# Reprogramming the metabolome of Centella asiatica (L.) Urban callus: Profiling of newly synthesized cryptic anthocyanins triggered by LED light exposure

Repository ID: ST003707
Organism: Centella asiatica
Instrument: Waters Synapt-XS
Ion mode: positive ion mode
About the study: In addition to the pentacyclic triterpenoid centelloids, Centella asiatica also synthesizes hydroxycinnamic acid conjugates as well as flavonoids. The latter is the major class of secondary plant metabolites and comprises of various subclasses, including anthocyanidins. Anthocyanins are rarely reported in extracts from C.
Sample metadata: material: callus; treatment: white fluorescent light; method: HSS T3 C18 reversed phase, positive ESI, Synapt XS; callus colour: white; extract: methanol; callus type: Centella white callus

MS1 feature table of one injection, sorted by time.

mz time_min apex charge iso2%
480.212 8.57 7.3e2 - -
636.197 8.58 2.1e3 1 -
386.143 8.60 8.0e2 1 -
340.190 8.61 2.0e3 - -
345.146 8.61 1.7e3 - -
231.071 8.61 9.2e2 - -
549.173 8.61 2.1e4 1 5
197.099 8.62 7.4e2 - -
605.241 8.63 1.5e3 1 -
355.134 8.63 8.3e2 1 -
209.147 8.63 2.1e3 1 -
459.226 8.63 1.8e3 1 -
179.086 8.63 8.7e2 - -
454.269 8.63 1.6e3 - -
416.194 8.65 7.6e2 1 -
261.147 8.65 7.4e2 - -
369.151 8.66 2.9e4 1 3
177.071 8.66 8.0e3 1 -
316.251 8.66 5.3e3 1 -
186.072 8.66 7.7e2 - -
480.212 8.66 2.8e3 - -
391.135 8.66 2.3e3 - -
759.266 8.66 1.5e3 - -
759.291 8.66 1.3e3 - -
759.278 8.67 1.7e3 1 14
722.203 8.67 8.8e2 1 22
470.203 8.69 9.3e2 - -
636.197 8.70 2.0e3 1 13
347.179 8.70 7.3e2 1 -
506.232 8.71 1.8e3 - -
511.188 8.71 1.3e3 1 7
413.175 8.72 1.6e3 1 8
822.278 8.73 1.9e3 1 14
279.194 8.77 1.8e3 1 -
529.251 8.77 1.2e3 1 -
480.213 8.77 1.1e3 1 12
413.176 8.82 8.1e3 1 8
537.174 8.84 1.2e3 - -
211.164 8.85 2.0e3 1 -
211.162 8.87 1.8e3 1 -
352.192 8.87 1.7e3 - -
357.148 8.87 1.6e3 - -
722.204 8.93 2.5e3 1 -
432.321 8.93 7.1e2 - -
455.160 8.94 1.1e3 1 9
437.148 8.94 7.8e2 - -
163.090 8.96 1.5e3 1 -
446.207 8.96 1.4e3 - -
451.162 8.97 9.1e2 - -
567.187 8.98 1.8e3 1 8
424.162 9.02 1.2e3 1 -
908.289 9.04 2.6e3 1 16
211.164 9.06 4.4e3 1 -
722.206 9.06 2.1e3 - -
379.133 9.07 7.1e2 1 -
374.178 9.08 1.3e3 1 -
475.227 9.09 7.2e2 - -
479.126 9.10 5.7e4 1 3
303.078 9.10 1.8e4 1 3
501.110 9.11 8.2e2 - -
465.146 9.17 3.7e3 1 5
393.117 9.21 1.4e3 1 -
388.160 9.21 9.6e2 1 -
393.113 9.21 1.1e3 - -
249.135 9.22 1.6e3 1 -
650.216 9.26 1.5e3 1 13
211.164 9.28 7.5e3 1 -
836.296 9.29 1.2e3 1 19
245.150 9.32 4.1e3 1 -
573.137 9.34 8.1e2 1 11
243.135 9.35 4.6e3 1 -
261.147 9.35 2.4e3 1 -
215.137 9.35 9.7e2 - -
551.155 9.35 4.7e4 1 4
303.077 9.35 7.8e3 1 3
304.079 9.35 1.3e3 1 -
517.181 9.36 4.5e3 1 8
499.169 9.36 2.0e3 1 10
357.164 9.40 7.7e2 1 41
195.084 9.40 8.3e3 1 -
177.072 9.40 4.6e3 1 -
403.100 9.40 2.8e3 - -
236.114 9.40 7.0e2 - -
398.145 9.40 6.8e3 1 4
444.132 9.41 8.6e2 1 -
556.326 9.42 1.8e3 1 -
603.192 9.44 1.6e3 1 10
423.132 9.45 9.6e2 - -
423.128 9.45 1.3e3 1 -
249.135 9.46 1.5e3 1 -
499.170 9.50 4.3e4 1 3
517.182 9.50 3.0e4 1 4
163.054 9.51 1.5e3 1 -
686.329 9.51 9.6e2 1 -
551.154 9.51 1.8e3 1 6
249.135 9.51 1.4e3 - -
303.077 9.51 7.4e2 - -
691.287 9.52 7.8e2 - -
736.222 9.52 7.3e2 1 24
417.192 9.53 7.6e2 - -
666.271 9.53 8.0e2 1 -
423.131 9.53 6.7e3 1 4
585.177 9.53 3.9e3 1 10
603.190 9.54 5.5e3 1 8
665.269 9.54 2.4e3 - -
463.131 9.56 2.4e3 1 -
287.082 9.56 1.1e3 - -
354.208 9.56 2.8e3 1 -
359.163 9.56 3.2e3 1 -
231.071 9.56 1.1e3 - -
386.264 9.57 7.0e2 - -
249.135 9.61 1.4e3 1 -
245.151 9.62 7.3e3 1 -
480.289 9.63 8.8e2 1 -
619.259 9.64 1.4e3 1 13
659.255 9.64 7.9e2 - -
537.174 9.65 7.8e2 - -
507.208 9.65 1.0e3 1 12
249.135 9.72 2.8e3 1 -
499.169 9.72 2.0e3 1 8
691.285 9.72 1.8e3 1 8
686.330 9.72 1.4e3 1 10
163.054 9.72 1.4e3 - -
497.212 9.72 7.4e2 1 -
669.297 9.72 7.2e2 1 11
517.182 9.73 5.6e3 1 7
669.304 9.73 8.4e2 1 -
317.094 9.75 3.5e3 1 6
493.143 9.75 1.4e4 1 4
479.162 9.76 2.9e3 1 -
388.196 9.77 1.8e3 - -
393.152 9.77 8.8e2 1 -
533.250 9.77 4.4e3 - -
355.186 9.78 1.1e3 1 -
720.335 9.79 1.2e3 1 16
503.235 9.81 8.1e2 - -
261.085 9.82 7.0e2 - -
181.066 9.82 2.9e3 1 -
287.078 9.82 7.7e2 - -
535.158 9.83 7.4e3 1 5
163.054 9.83 6.8e3 - -
423.131 9.83 3.7e3 1 5
585.178 9.83 1.5e3 1 -
287.083 9.83 1.5e3 - -
603.190 9.83 7.1e3 1 7
1205.375 9.83 5.9e3 1 21
441.143 9.83 2.4e3 1 -
620.219 9.83 1.1e3 1 -
436.258 9.85 6.7e3 1 -
457.191 9.87 8.4e2 - -
441.214 9.88 1.1e4 1 4
383.203 9.88 9.2e2 1 -
457.186 9.88 8.5e2 - -
401.210 9.89 8.6e2 - -
401.203 9.90 9.8e2 - -
249.135 9.90 7.1e2 - -
489.279 9.93 7.6e2 1 -
436.258 9.97 1.3e3 - -
565.171 9.99 4.0e4 1 4
587.155 9.99 1.3e3 1 9
317.094 10.00 3.0e3 1 -
483.173 10.00 8.2e2 - -
355.187 10.06 2.7e3 1 -
619.259 10.07 8.5e3 1 6
654.298 10.07 1.4e3 1 -
659.254 10.07 7.9e2 1 -
531.199 10.07 4.1e3 1 5
532.210 10.07 1.1e3 1 -
177.071 10.07 8.2e2 - -
513.186 10.08 1.7e3 1 -
503.260 10.08 6.9e2 - -
589.246 10.10 3.8e3 1 6
375.213 10.10 8.2e2 1 -
325.173 10.10 7.4e2 1 -
617.207 10.13 1.1e3 1 10
690.272 10.15 9.9e2 1 -
265.132 10.15 8.0e2 - -
419.208 10.15 1.0e3 - -
401.196 10.16 4.5e3 1 -
684.311 10.16 3.1e3 1 7
689.269 10.16 3.0e3 - -
443.228 10.16 9.5e2 - -
438.273 10.16 9.4e2 - -
205.105 10.16 7.1e2 - -
521.178 10.16 2.0e3 1 -
425.278 10.16 1.4e3 1 -
437.148 10.19 3.3e3 1 6
617.206 10.19 2.2e3 1 -
599.195 10.19 1.6e3 1 7
916.425 10.24 7.2e2 - -
531.200 10.24 2.1e4 1 5
513.186 10.25 3.6e4 1 4
177.071 10.26 1.4e3 - -
599.196 10.26 2.7e3 1 7
163.054 10.27 8.8e2 - -
423.131 10.27 4.9e3 1 6
617.207 10.27 4.4e3 1 7
481.158 10.28 1.4e3 - -
748.331 10.28 7.1e2 1 19
565.172 10.33 8.4e2 - -
